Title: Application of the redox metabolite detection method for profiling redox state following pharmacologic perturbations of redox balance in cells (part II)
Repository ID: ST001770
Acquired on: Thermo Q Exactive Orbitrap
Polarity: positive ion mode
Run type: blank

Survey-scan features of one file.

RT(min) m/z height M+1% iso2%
2.07 222.950 5.1e4 - -
2.07 446.347 5.0e4 - -
2.11 368.425 6.6e4 - -
2.11 238.180 4.9e4 - -
2.11 200.165 4.8e4 - -
2.11 217.107 4.7e4 - -
2.11 272.258 4.6e4 - -
2.14 193.144 2.5e5 - -
2.14 238.200 1.5e5 - -
2.14 283.175 5.8e4 - -
2.14 144.175 4.5e4 - -
2.18 193.134 6.4e4 - -
2.18 212.165 6.1e4 - -
2.18 188.129 5.2e4 - -
2.18 304.175 5.0e4 - -
2.18 197.154 4.8e4 - -
2.21 74.096 1.2e7 - -
2.21 124.087 5.8e6 - -
2.21 239.148 4.2e5 - -
2.21 284.206 2.2e5 - -
2.21 172.181 7.5e4 - -
2.21 328.233 7.4e4 - -
2.21 101.107 5.5e4 - -
2.21 198.113 5.4e4 - -
2.21 99.092 5.0e4 - -
2.21 166.975 4.6e4 - -
2.25 256.175 1.4e5 - -
2.25 261.121 5.9e4 - -
2.25 308.206 4.7e4 - -
2.25 126.091 4.6e4 - -
2.29 354.285 6.3e4 - -
2.29 196.126 5.5e4 - -
2.29 256.263 5.3e4 - -
2.29 170.118 4.5e4 - -
2.32 228.123 6.7e4 - -
2.32 154.086 6.0e4 - -
2.32 235.080 5.4e4 - -
2.32 164.930 5.3e4 - -
2.32 415.211 5.0e4 - -
2.32 226.097 4.8e4 - -
2.32 162.929 4.8e4 - -
2.32 185.117 4.8e4 - -
2.36 212.106 5.3e4 - -
2.51 139.112 5.8e4 - -
2.51 283.175 5.3e4 - -
2.51 140.972 5.1e4 - -
2.51 217.107 4.9e4 - -
2.51 214.099 4.9e4 - -
2.51 251.047 4.5e4 - -
2.54 113.107 1.7e6 - -
2.54 468.298 8.9e4 - -
2.54 74.094 6.4e4 - -
2.54 237.169 5.8e4 - -
2.54 227.200 4.7e4 - -
2.54 200.968 4.6e4 - -
2.58 280.175 4.5e4 - -
2.65 74.096 1.0e7 - -
2.65 294.227 5.3e4 - -
2.69 139.123 4.3e6 - -
2.69 151.096 3.6e5 - -
2.69 74.098 1.0e5 - -
2.69 168.123 8.3e4 - -
2.69 459.415 6.1e4 - -
2.69 191.128 6.0e4 - -
2.69 212.106 6.0e4 - -
2.69 220.133 5.1e4 - -
2.69 173.129 5.0e4 - -
2.72 190.050 5.1e4 - -
2.72 306.300 5.0e4 - -
2.72 328.233 4.9e4 - -
2.72 372.258 4.8e4 - -
2.72 139.018 4.6e4 - -
2.72 88.112 4.5e4 - -
2.80 70.065 4.8e4 - -
2.80 242.284 4.6e4 - -
2.80 410.186 4.5e4 - -
2.87 74.096 8.5e6 - -
2.87 344.316 5.6e4 - -
2.91 137.107 6.2e4 - -
2.91 125.084 5.2e4 - -
2.91 180.102 5.2e4 - -
2.94 142.086 5.3e4 - -
2.94 546.400 4.7e4 - -
2.94 142.142 4.7e4 - -
3.05 74.096 7.7e6 - -
3.05 178.123 3.6e5 - -
3.05 194.140 5.7e4 - -
3.05 181.122 4.9e4 - -
3.05 153.127 4.7e4 - -
3.05 127.075 4.5e4 - -
3.09 113.107 1.4e6 - -
3.09 194.997 5.3e4 - -
3.09 232.169 4.9e4 - -
3.09 162.929 4.8e4 - -
3.09 289.273 4.8e4 - -
3.13 272.258 5.3e4 - -
3.16 74.094 4.9e4 - -
3.23 74.096 7.4e6 - -
3.23 139.123 3.2e6 - -
3.23 336.326 4.9e4 - -
3.23 238.180 4.7e4 - -
3.23 113.060 4.6e4 - -
3.23 212.106 4.6e4 - -
3.23 164.930 4.6e4 - -
3.31 421.321 6.0e4 - -
3.31 247.227 5.3e4 - -
3.34 171.186 1.2e5 - -
3.34 444.332 7.8e4 - -
3.34 123.117 5.6e4 - -
3.34 173.129 5.1e4 - -
3.34 197.154 4.8e4 - -
3.38 124.087 3.7e6 - -
3.38 130.159 1.8e6 - -
3.38 686.201 5.7e4 - -
3.38 225.196 5.1e4 - -
3.42 322.295 5.1e4 - -
3.42 214.180 4.7e4 - -
3.42 570.457 4.6e4 - -
3.42 212.085 4.5e4 - -
3.45 476.306 5.2e4 - -
3.45 115.964 4.8e4 - -
3.45 472.363 4.8e4 - -
3.49 272.258 4.9e4 - -
3.49 190.050 4.8e4 - -
3.53 74.096 6.0e6 - -
3.56 136.112 5.0e4 - -
3.56 121.966 4.7e4 - -
3.56 145.985 4.6e4 - -
3.60 118.123 9.8e4 - -
3.60 212.106 6.2e4 - -
3.60 91.054 4.5e4 - -
3.64 168.123 4.8e4 - -
3.71 186.009 5.5e4 - -
3.78 226.159 5.8e4 - -
3.85 375.066 6.3e4 - -
3.85 368.425 6.3e4 - -
3.85 236.222 5.6e4 - -
3.85 533.387 5.0e4 - -
3.89 74.096 6.0e6 - -
3.89 394.353 6.0e4 - -
3.89 354.285 6.0e4 - -
3.89 472.363 4.9e4 - -
3.89 446.347 4.7e4 - -
3.89 326.146 4.5e4 - -
3.93 139.123 2.7e6 - -
3.93 130.159 2.1e6 - -
3.93 144.982 8.7e5 - -
3.93 157.170 4.4e5 - -
3.93 738.624 6.2e4 - -
3.93 415.042 5.2e4 - -
3.93 164.930 5.0e4 - -
3.93 131.118 4.8e4 - -
3.93 708.484 4.7e4 - -
3.93 154.134 4.7e4 - -
3.93 590.426 4.5e4 - -
3.93 400.305 4.5e4 - -
3.96 289.273 5.4e4 - -
3.96 161.107 5.3e4 - -
3.96 212.212 5.0e4 - -
3.96 272.258 4.9e4 - -
3.96 570.457 4.7e4 - -
4.00 177.091 5.3e4 - -
4.00 177.149 5.0e4 - -
4.00 186.185 4.8e4 - -
4.00 217.107 4.6e4 - -
4.00 214.180 4.6e4 - -
4.04 403.305 4.5e4 - -
4.07 226.097 4.7e4 - -
4.18 74.096 5.1e6 - -
4.22 459.415 6.0e4 - -
4.22 340.284 4.5e4 - -
4.26 242.223 9.3e4 - -
4.26 145.170 4.9e4 - -
4.29 74.096 5.0e6 - -
4.29 124.087 4.0e6 - -
4.29 212.106 7.1e4 - -
4.29 125.084 5.5e4 - -
4.29 502.374 4.8e4 - -
4.29 97.076 4.6e4 - -
4.33 237.170 5.3e4 - -
4.33 121.966 4.7e4 - -
4.36 147.092 9.9e4 - -
4.36 212.143 7.8e4 - -
4.36 242.284 4.6e4 - -
4.40 125.096 4.6e4 - -
4.47 230.175 5.8e4 - -
4.47 402.357 4.8e4 - -
4.47 204.088 4.5e4 - -
4.51 144.927 1.6e5 - -
4.51 254.994 5.1e4 - -
4.51 143.107 5.0e4 - -
4.51 153.127 4.7e4 - -
4.51 546.400 4.6e4 - -
4.55 142.086 5.5e4 - -
4.55 294.227 5.3e4 - -
4.58 400.243 6.4e4 - -
4.58 156.138 5.5e4 - -
4.58 352.321 5.0e4 - -
4.62 125.036 5.7e4 - -
4.77 214.180 4.9e4 - -
